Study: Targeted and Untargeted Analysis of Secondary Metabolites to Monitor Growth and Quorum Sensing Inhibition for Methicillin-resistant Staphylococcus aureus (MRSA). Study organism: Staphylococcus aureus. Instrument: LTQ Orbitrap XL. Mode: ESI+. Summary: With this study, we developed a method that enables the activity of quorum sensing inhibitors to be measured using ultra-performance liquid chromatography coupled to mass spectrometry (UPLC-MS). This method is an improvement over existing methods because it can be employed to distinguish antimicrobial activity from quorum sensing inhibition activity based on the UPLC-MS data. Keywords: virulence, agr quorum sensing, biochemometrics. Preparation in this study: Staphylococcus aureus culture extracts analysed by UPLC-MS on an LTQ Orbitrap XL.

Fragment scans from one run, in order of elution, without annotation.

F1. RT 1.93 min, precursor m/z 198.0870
above 50% of base peak	168.9878 180.0125
15-50%	141.0447 151.9672 166.0442 170.1310 180.9895
4-15%	69.8804 83.9037 85.9805 109.9418 124.0919 125.0823 133.9931 137.0404 142.0061 153.0837 154.0497 155.9985 178.9538
below 4%	82.9491 96.1240 97.9916 112.9671 127.9969 138.0303 150.9118 162.9287

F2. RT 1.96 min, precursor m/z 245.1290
above 50% of base peak	119.8902 217.0977
15-50%	170.9867 180.9636 199.0199 213.0580 227.0408
4-15%	130.9501 183.0267 185.0839 198.0653 200.0030 201.1206 202.9535 209.1557 215.0710 226.1437 228.1744
below 4%	100.0350 112.9751 124.8822 131.9070 146.8562 156.1212 189.0228 202.1423 213.9890 216.0721

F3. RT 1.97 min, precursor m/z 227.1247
above 50% of base peak	183.0281 210.9086
15-50%	181.0216 196.9432 201.0644 212.0123
4-15%	84.0119 98.0383 118.0313 153.9427 155.0118 168.9908 184.1407 185.0810 187.0160 192.9552 198.9174 200.1848
below 4%	109.0079 115.8980 144.0047 151.0329 159.8378 167.1082 170.9747 172.9777 186.0916 187.9153

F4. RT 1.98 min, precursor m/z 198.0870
above 50% of base peak	168.9969 179.9774
15-50%	71.8924 140.9547 151.9916 166.0021 170.0696 179.1003 180.9660
4-15%	69.9492 110.0002 123.9669 134.0287 137.9525 151.1835 153.0702 154.0370 156.0805 165.0220
below 4%	82.8765 83.9228 85.9479 96.8987 112.9296 113.9294 123.1293 142.0248 155.0466

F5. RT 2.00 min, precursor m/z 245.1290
above 50% of base peak	119.9695 216.9183
15-50%	170.9968 180.9408 199.0016 213.0526 226.2667 227.0582 228.0830
4-15%	125.0292 131.1066 182.9525 185.0466 187.9072 191.8695 196.8690 198.1080 200.8997 202.9792 215.1201
below 4%	129.0806 131.9419 186.9997 189.1352 200.0711 206.9715 208.1303 209.0776

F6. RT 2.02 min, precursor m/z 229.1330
above 50% of base peak	183.1179 210.9132
15-50%	180.9441 196.8144 201.1639 212.0873
4-15%	70.0121 97.9757 117.8528 154.9134 169.0078 186.9882
below 4%	115.9107 144.1128 150.9983 154.0932 171.0470 172.9434 192.9482 199.0345 200.0464

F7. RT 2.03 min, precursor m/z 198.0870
above 50% of base peak	168.9931 179.9947
15-50%	69.9805 72.0097 141.0237 151.9990 166.0239 170.0337 180.9681
4-15%	109.9734 124.0368 134.0741 137.9484 153.0474 154.0700 155.0043 155.9435 165.1379 178.9920
below 4%	85.9409 90.9483 125.0667 137.0766 139.0722 142.0339 150.9737 162.1294 162.9052

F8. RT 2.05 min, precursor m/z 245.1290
above 50% of base peak	119.9750 216.9736
15-50%	171.1484 181.0112 199.0728 213.0650 227.0519
4-15%	124.8994 129.1308 184.9476 189.0399 191.8659 197.2021 198.1955 200.0920 201.0854 202.9633 226.0412 228.0478 230.8333
below 4%	70.0323 114.9508 130.0616 131.8811 153.0601 157.0694 182.8457 186.0650

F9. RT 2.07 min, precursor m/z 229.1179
above 50% of base peak	183.0181 210.9097
15-50%	181.0672 196.9678 201.1075 212.1098
4-15%	97.9819 115.8448 117.9511 136.8486 154.1019 154.9557 169.0077 185.0752 198.9947 200.0558
below 4%	144.0352 151.8846 156.9936 166.9889 184.0223 186.9436 192.8653

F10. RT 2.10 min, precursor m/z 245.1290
above 50% of base peak	119.9255 217.0197
15-50%	181.0310 198.8678 212.9985 227.0502
4-15%	171.0714 184.9569 197.0751 200.0358 200.9080 209.1695 214.8852 216.0885 228.1245
below 4%	85.9260 98.0190 100.0055 112.8576 128.9294 152.9107 166.9499 172.1147 175.0313 183.0761 189.0312 192.0952 203.1891

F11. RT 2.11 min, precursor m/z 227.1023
above 50% of base peak	183.0731 210.9339
15-50%	181.0437 196.9078 201.1482 212.0759
4-15%	155.0425 184.9721 187.0521 199.0682
below 4%	97.9672 115.9738 117.9803 129.0434 138.9669 143.9313 169.0152 184.1042 187.8890 193.0706

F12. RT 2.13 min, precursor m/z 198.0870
above 50% of base peak	169.0305 179.9765
15-50%	71.8891 140.8776 151.9904 166.0040 170.0244 181.0757
4-15%	69.8800 109.9823 124.0625 134.1298 142.1015 155.1406 156.0762 164.9304 178.9894
below 4%	82.9347 83.9149 86.0255 113.0140 120.9945 126.9661 128.0892 139.0473 151.1403 152.9664 153.9724

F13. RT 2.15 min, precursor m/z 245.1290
above 50% of base peak	120.0109 217.1522 227.0829
15-50%	180.9520 198.9991 213.0363 228.0538
4-15%	97.8822 112.8654 170.9827 182.9314 184.0054 184.9337 189.0260 198.0300 200.1065 201.0040 201.9817 202.9919 209.0498 225.9857
below 4%	85.9901 100.1311 125.0153 173.0398 182.0746 188.2107 215.1985

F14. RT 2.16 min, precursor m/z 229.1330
above 50% of base peak	183.0054 211.0574
15-50%	180.9675 196.9734 211.9664
4-15%	69.8930 117.9309 154.8730 168.9733 184.1099 185.0108 198.9933 200.0960 201.1129
below 4%	86.0421 98.0532 112.0305 116.0334 150.8865 157.1398 187.0862 192.9323

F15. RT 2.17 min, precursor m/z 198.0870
above 50% of base peak	168.9859 179.9524
15-50%	140.9901 151.9646 165.9853 170.0488 179.0576 181.0489
4-15%	69.9677 109.9353 124.0648 134.1361 137.9481 142.0112 150.9747 153.0228 153.9792 155.0509 156.0329 164.9662
below 4%	83.0019 85.8642 95.0656 96.8955 113.9775 124.9766 136.9517 161.9882

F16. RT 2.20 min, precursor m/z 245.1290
above 50% of base peak	120.0134 217.0270 226.9783
15-50%	171.1082 181.1081 198.8162 213.0215 228.1505
4-15%	97.9758 131.9499 171.9566 183.2364 188.9093 191.9993 197.0353 200.0001 201.1255 202.1642 203.1141 209.0732 214.8989 216.0330 226.0123
below 4%	128.9892 131.0381 146.9503 154.0270 166.9347

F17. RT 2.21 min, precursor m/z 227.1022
above 50% of base peak	183.0607 210.9634
15-50%	181.0429 196.9695 201.0999 212.0886
4-15%	69.9616 98.0690 116.0084 118.0223 154.1969 155.1015 169.0677 183.9873 198.9271
below 4%	83.9217 126.0662 131.8340 136.8843 144.0347 151.0392 166.9016 168.2102 173.0107 186.9492 192.9532 200.0482 217.0701

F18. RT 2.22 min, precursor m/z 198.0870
above 50% of base peak	169.0081 179.9950
15-50%	71.9208 140.9623 152.0121 166.0173 170.0726 180.9792
4-15%	69.9366 124.0644 152.9930 155.9944 164.9116 179.0191
below 4%	82.9585 85.9775 96.9899 107.0188 112.9327 123.0293 127.9727 133.9621 138.1213 142.0660 154.2007 155.0519 162.0002 162.8833

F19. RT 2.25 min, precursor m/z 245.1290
above 50% of base peak	119.9292 217.0526 227.0979
15-50%	171.0643 181.0357 199.0015 213.0431 226.2097
4-15%	112.9620 132.0003 155.8560 184.9999 196.9837 198.2268 200.0672 201.0649 208.9566 215.1135 216.1363 228.0895
below 4%	85.9182 111.8795 183.2038 184.1369 187.0486 192.0263 202.0811 203.0627

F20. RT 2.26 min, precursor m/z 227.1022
above 50% of base peak	183.0430 210.9429
15-50%	181.0243 197.0208 201.0272 212.0439
4-15%	69.9333 98.0124 115.9635 117.8434 154.9310 168.9103 185.0019 187.1304 198.9263 200.1989
below 4%	71.9495 85.9270 131.9518 136.8230 148.9709 150.9319 154.0222 156.9834 167.9165 173.0733 184.1772 193.0187

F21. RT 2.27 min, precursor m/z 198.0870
above 50% of base peak	169.0499
15-50%	152.0107 165.9922 170.0647 180.0153 181.0515
4-15%	69.9490 109.9112 123.9761 134.1788 141.0578 152.9563 153.9964 156.0886 164.8948 179.0569
below 4%	82.9191 83.9800 85.9700 90.9848 122.9021 124.9397 129.1522 137.0009 137.9648 142.0674 154.9525

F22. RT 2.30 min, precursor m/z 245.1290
above 50% of base peak	119.9806 217.1638 227.0225
15-50%	170.8849 180.9679 213.0295 226.0242
4-15%	112.9792 124.9713 131.9824 157.0100 185.0375 196.8856 198.0380 199.1856 200.0307 200.9458 202.1871 203.0903 212.1155 215.0453 216.1035 228.1400
below 4%	86.0044 131.1394 153.0260 189.0107 238.7381

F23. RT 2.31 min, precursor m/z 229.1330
above 50% of base peak	183.0468 210.9542
15-50%	181.0174 196.9450 201.0621 212.0667
4-15%	69.9353 118.0823 155.0449 169.0899 187.0671 192.8960 198.9369 199.9968
below 4%	136.9761 144.0168 150.9025 153.9425 166.9121 171.2041 184.1554 185.0694 185.9716

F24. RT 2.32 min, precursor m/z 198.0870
above 50% of base peak	169.0196
15-50%	141.0046 152.0317 165.9740 170.0360 180.0229 180.9800
4-15%	69.9376 85.9661 109.8686 123.9550 134.0568 153.0449 153.9855 156.0590 164.9391 179.0479
below 4%	112.8599 113.9385 124.9824 126.9606 130.0700 137.9840 138.9850 141.9898 150.9010 155.0868 162.9737

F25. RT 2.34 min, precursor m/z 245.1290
above 50% of base peak	119.9400 217.1469 227.0649
15-50%	171.0898 180.9660 184.8958 198.8974 213.0698
4-15%	126.9427 132.0016 152.9819 172.1944 192.0234 197.1637 200.1116 200.9855 203.0635 212.2488 215.1199 225.9724 228.0663
below 4%	83.9409 98.0621 134.9692 142.8181 182.8914 185.9014 188.0554

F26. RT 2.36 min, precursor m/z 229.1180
above 50% of base peak	183.0487 210.9728
15-50%	181.0408 197.0825 201.1513 212.1223
4-15%	69.9577 97.8584 118.0291 143.9338 153.1257 154.0836 154.9424 169.0708 185.0211 186.9568 192.9902 199.0910 200.2497
below 4%	86.0083 108.9216 128.9924 143.0237 150.8689 157.1118 157.9596 167.0243 173.1632

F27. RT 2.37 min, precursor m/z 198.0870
above 50% of base peak	168.9841 179.9618
15-50%	71.9446 141.0243 152.0528 165.8753 170.0672 178.9967
4-15%	69.9949 109.9969 123.9030 142.0212 150.9372 152.9918 153.9622 155.0512 156.0082 165.0013 181.0796
below 4%	96.9507 123.1548 124.9766 128.0407 134.0695 136.9962 137.9622 161.9526 163.0700

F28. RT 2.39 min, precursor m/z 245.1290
above 50% of base peak	119.8850 216.9809 227.0735
15-50%	171.1299 181.0079 199.0139 213.1076
4-15%	85.8728 112.9442 127.9778 133.9155 158.0557 161.1554 172.9182 182.9038 185.1890 188.0092 191.9971 197.1692 200.0241 201.0004 202.9652 208.9605 225.9130 228.0009
below 4%	129.0157 153.0105 189.0517

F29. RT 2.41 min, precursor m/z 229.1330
above 50% of base peak	182.9782 210.9501
15-50%	181.0252 197.1011 201.0103 211.9793
4-15%	69.8850 116.0591 153.9820 155.0017 169.0791 185.0465 187.0399 199.0618
below 4%	84.0668 85.9328 119.0191 143.9828 150.8975 172.1436 179.1023 184.0933 193.0297

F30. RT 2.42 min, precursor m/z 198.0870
above 50% of base peak	168.9535 179.9839
15-50%	71.9326 140.9706 151.9365 166.0043 170.0757 178.9735 181.0558
4-15%	85.9270 109.9685 124.0518 133.9784 137.9815 139.0283 150.9816 153.0169 154.9881 156.0013 165.0542
below 4%	82.8792 112.8747 137.0109 142.0390 153.9666 161.1839 162.0393 162.9326

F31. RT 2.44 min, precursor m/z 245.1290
above 50% of base peak	120.0184 217.1103
15-50%	170.8751 199.0103 213.0570 227.0214
4-15%	180.9841 183.1345 185.0995 188.0728 188.9442 197.0584 201.1362 202.9211 215.0030 216.0825 226.1813 228.1218
below 4%	86.0385 125.0206 130.9887 147.0957 152.9292 186.9890 192.0036 200.1788 209.2159 235.0750

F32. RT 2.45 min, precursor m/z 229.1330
above 50% of base peak	183.0452 210.9793
15-50%	180.9927 196.9254 201.1615 212.0137
4-15%	69.9021 97.9154 117.9944 155.0086 158.1543 168.8111 184.9994 187.0807
below 4%	85.9815 112.1267 116.0200 130.9649 136.8619 153.9180 157.1108 173.0284 175.1449 184.0729 193.0206 198.9742 200.0445 202.0264

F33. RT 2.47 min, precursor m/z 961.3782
above 50% of base peak	693.2440 711.2986 943.3150
15-50%	582.0586 592.2372 610.0958 632.0939 683.0594 762.1980 798.2205 915.6912 924.9934
4-15%	545.6061 637.1954 649.1166 699.2562 721.2294 741.0355 755.0757 780.1269 785.2070 793.9953 868.2296 902.6345 911.8508 913.3730 914.8969 925.6868

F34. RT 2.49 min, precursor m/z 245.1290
above 50% of base peak	119.9568 217.0547
15-50%	170.9993 180.9599 185.0061 199.0860 213.0382 227.0407
4-15%	85.8776 183.0716 191.8697 198.1429 200.0773 201.0411 208.9888 212.1519 214.9977 226.0387 228.1347
below 4%	99.8873 125.1443 133.0336 172.2014 173.0056 188.9546 196.8822 202.2587 203.9170

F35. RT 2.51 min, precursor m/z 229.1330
above 50% of base peak	182.9184 211.0149
15-50%	181.0066 197.0658 201.0788 212.0093
4-15%	69.9172 97.8671 115.9651 118.0244 151.0458 153.9012 155.0083 168.8324 183.9543 198.9971
below 4%	83.9979 136.8872 166.9982 169.9655 172.1483 172.9653 185.0898 186.0075 187.1242 187.8270 200.1344 213.7630

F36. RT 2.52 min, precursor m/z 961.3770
above 50% of base peak	711.2126 925.1660 943.3922
15-50%	592.3471 631.3920 693.1714 721.2159 794.1265 798.3315 942.7549
4-15%	478.9987 551.2086 551.9454 562.3871 632.3958 647.1909 657.1751 666.5551 755.2878 762.2809 763.1437 779.9971 802.3865 812.3467 813.5462 830.4311 907.2985 915.5172

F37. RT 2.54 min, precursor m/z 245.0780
above 50% of base peak	119.9415 217.0122 227.0056
15-50%	170.9632 199.0800 213.0697
4-15%	86.0872 113.0111 128.9434 152.9420 181.0508 185.0389 188.8162 198.0981 200.0050 200.9987 212.0084 215.0571 225.9495 228.0792
below 4%	154.0136 156.1185 172.0666 175.0253 184.0422 186.2019 192.0586 202.7839

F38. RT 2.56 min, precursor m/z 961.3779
above 50% of base peak	711.2435 925.3134 943.2955
15-50%	693.2878 721.1519 780.2684 798.0746 812.0695
4-15%	365.9746 479.1837 562.0693 592.1836 604.1631 608.1080 610.1970 632.0662 675.0543 683.5197 701.2565 744.9899 755.1334 762.3225 773.2903 794.2866 830.0469 908.3451 916.1172 942.6647

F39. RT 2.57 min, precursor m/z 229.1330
above 50% of base peak	182.9731 210.9609
15-50%	181.0941 196.9522 201.0280 212.1239
4-15%	69.9310 98.1092 115.9490 153.9171 155.0016 184.0391 185.1702 192.8953 199.2068
below 4%	83.9753 125.0742 126.0497 136.9590 139.0997 150.8911 158.0433 167.0221 168.2013 169.0916 187.1971 200.2409

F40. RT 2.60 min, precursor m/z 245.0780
above 50% of base peak	119.9922 217.0134 227.0811
15-50%	170.9743 180.8638 199.1708 212.9668
4-15%	112.9530 124.9356 183.1532 185.0115 197.0766 198.1492 200.2229 201.0759 202.9664 209.0228 212.0220 215.0037 226.1478 228.0083
below 4%	86.0295 112.0315 128.9887 130.9400 173.9242 187.0490 191.8053

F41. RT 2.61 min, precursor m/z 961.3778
above 50% of base peak	711.2715 925.2715 943.2460
15-50%	592.1666 610.1041 693.2226 721.1999 798.3239
4-15%	376.0508 479.2563 536.1103 562.2927 564.2947 580.2281 630.8160 649.1227 683.0262 745.2567 755.2125 762.2457 763.2287 780.0643 794.1011 808.1711 812.1890 830.2521 848.2332 916.3602

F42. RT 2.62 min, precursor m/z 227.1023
above 50% of base peak	183.0855 210.9479
15-50%	181.0281 196.9352 201.0310 212.1403
4-15%	118.0452 136.9389 151.0265 154.9831 156.9348 169.0898 184.0715 184.8079 199.2007
below 4%	83.9488 98.1259 115.0347 115.9930 135.8934 185.9073 187.0480 193.0559

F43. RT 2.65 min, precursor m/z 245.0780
above 50% of base peak	119.8851 216.9753 227.0254
15-50%	170.9947 180.8707 184.9927 199.1300 212.9341 226.1306 228.0530
4-15%	112.8897 125.1022 153.1162 198.0626 200.1156 201.0654 215.1693
below 4%	97.9087 132.1292 144.8469 145.9545 157.9268 165.1047 173.1071 183.0030 184.1187 210.8322 231.0036

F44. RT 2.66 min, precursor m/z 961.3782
above 50% of base peak	711.2527 943.1863
15-50%	592.2719 610.2208 693.2305 798.3199 925.2932
4-15%	479.1147 536.2073 580.0801 631.3259 632.1966 649.1005 683.3657 721.1292 755.2451 762.1924 763.2067 780.1812 794.0580 812.2619 830.3409 848.2994 868.3561 907.1535 915.2465 916.2820 933.2966

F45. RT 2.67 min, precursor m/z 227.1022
above 50% of base peak	183.0566 210.9970
15-50%	155.0092 181.0692 197.0177 200.9498 212.0187
4-15%	69.9058 97.9449 117.9765 154.0455 168.8110 185.0413 186.2245 192.9449 199.0909 200.0043
below 4%	85.8859 115.9091 151.0040 152.9412 169.8674 172.1951 184.1072 187.1315

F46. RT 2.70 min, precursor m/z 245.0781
above 50% of base peak	119.9067 217.0369 227.1646
15-50%	170.8919 181.0981 199.0737 212.9934 216.2266 226.2494 228.1515
4-15%	112.0198 112.9818 131.0239 154.0019 183.0114 189.0564 197.0930 200.0225 201.0523 202.0670 209.0526 212.0443 215.0963
below 4%	128.9864 131.9965 157.1042 195.0528 197.9732

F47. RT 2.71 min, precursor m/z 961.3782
above 50% of base peak	711.2137 925.1727 943.3419
15-50%	592.1832 693.1801 721.2419 798.2864
4-15%	376.1096 479.0798 562.1953 580.1484 610.3167 632.1982 649.2198 667.0735 683.3819 745.2761 755.3046 762.2769 763.3069 780.1978 794.1555 812.1284 830.1663 907.1558 916.2965 933.2285 942.6866

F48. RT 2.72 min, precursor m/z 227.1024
above 50% of base peak	183.0799 210.9741
15-50%	155.0098 181.1321 197.0473 201.0897 211.9932
4-15%	69.9693 85.9503 98.0282 115.9151 117.9855 150.8214 186.8725 193.1404 198.9534
below 4%	72.0123 114.9659 131.8788 136.9072 168.9767 170.0967 172.8668 176.2269 184.0586 184.9828 200.2574 221.9067

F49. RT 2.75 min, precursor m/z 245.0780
above 50% of base peak	119.9438 217.0593
15-50%	171.0168 184.9165 212.9630 226.2196 227.0369
4-15%	124.8800 181.0236 198.0568 199.0445 199.9913 201.0665 203.0118 214.9939 215.9975 228.1097
below 4%	112.8765 131.9429 144.0874 146.0883 168.9579 172.0559 172.9526 189.0195 196.8704 202.1582 212.0773

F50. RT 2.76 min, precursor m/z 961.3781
above 50% of base peak	711.2197 925.2154 943.1791
15-50%	592.2238 693.3466 721.1544 798.3110
4-15%	536.2453 562.2612 564.3135 580.1520 610.3305 631.3749 632.1907 649.0821 667.2158 683.2571 699.1002 755.2724 762.4617 780.1609 794.1517 812.1332 830.2816 848.0865 907.2086 916.3815 933.3027

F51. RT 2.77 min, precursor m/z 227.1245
above 50% of base peak	183.0087 210.9296
15-50%	154.9488 181.0703 196.9455 201.0384 212.0580
4-15%	69.9444 116.0389 117.9003 151.0914 183.9988 185.0153
below 4%	83.8767 97.9617 141.1267 166.9157 169.0823 173.0680 182.0725 187.0077 193.2013 199.0012
